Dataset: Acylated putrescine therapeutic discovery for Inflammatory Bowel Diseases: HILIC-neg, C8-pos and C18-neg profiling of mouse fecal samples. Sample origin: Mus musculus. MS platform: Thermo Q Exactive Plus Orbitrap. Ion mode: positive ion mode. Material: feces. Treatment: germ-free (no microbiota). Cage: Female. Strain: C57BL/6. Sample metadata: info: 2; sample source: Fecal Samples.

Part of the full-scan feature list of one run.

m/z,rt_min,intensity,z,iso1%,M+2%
789.254,8.41,6.0e5,-,-,-
734.629,8.41,3.6e5,1,47,14
644.230,8.41,2.9e5,-,-,-
852.626,8.41,2.3e5,-,-,-
643.476,8.41,4.5e5,2,103,-
654.484,8.41,4.3e5,1,30,-
584.501,8.42,9.7e5,1,46,-
552.432,8.42,7.0e5,1,51,-
773.909,8.42,6.6e5,3,131,-
585.442,8.42,6.0e5,-,-,-
585.692,8.42,4.0e5,-,-,-
493.420,8.42,3.5e5,1,53,-
837.283,8.42,3.1e5,-,-,-
691.258,8.42,3.0e5,-,-,-
581.454,8.42,2.4e5,1,33,-
759.902,8.42,1.1e6,-,-,-
279.232,8.42,9.3e5,1,20,-
643.728,8.42,6.1e5,1,11,-
801.548,8.42,5.9e5,1,49,14
796.592,8.42,4.1e5,1,46,-
583.451,8.42,3.8e5,1,50,-
727.571,8.42,3.2e5,1,56,-
556.493,8.42,2.2e5,-,-,-
775.247,8.43,2.6e5,-,-,-
585.191,8.43,9.5e5,-,-,-
611.464,8.43,3.2e5,-,-,-
702.265,8.43,2.4e5,-,-,-
691.509,8.44,2.8e5,-,-,-
606.509,8.44,2.7e5,-,-,-
786.572,8.44,2.3e5,1,46,-
632.470,8.44,7.0e5,2,103,-
497.387,8.44,6.5e5,-,-,-
822.607,8.44,4.6e5,3,104,-
851.958,8.44,3.3e5,1,43,-
965.616,8.44,2.7e5,1,83,-
960.661,8.44,2.3e5,-,-,-
720.554,8.45,9.7e5,-,-,-
632.721,8.45,7.8e5,-,-,-
756.686,8.45,3.1e5,-,-,-
488.467,8.45,3.1e5,-,-,-
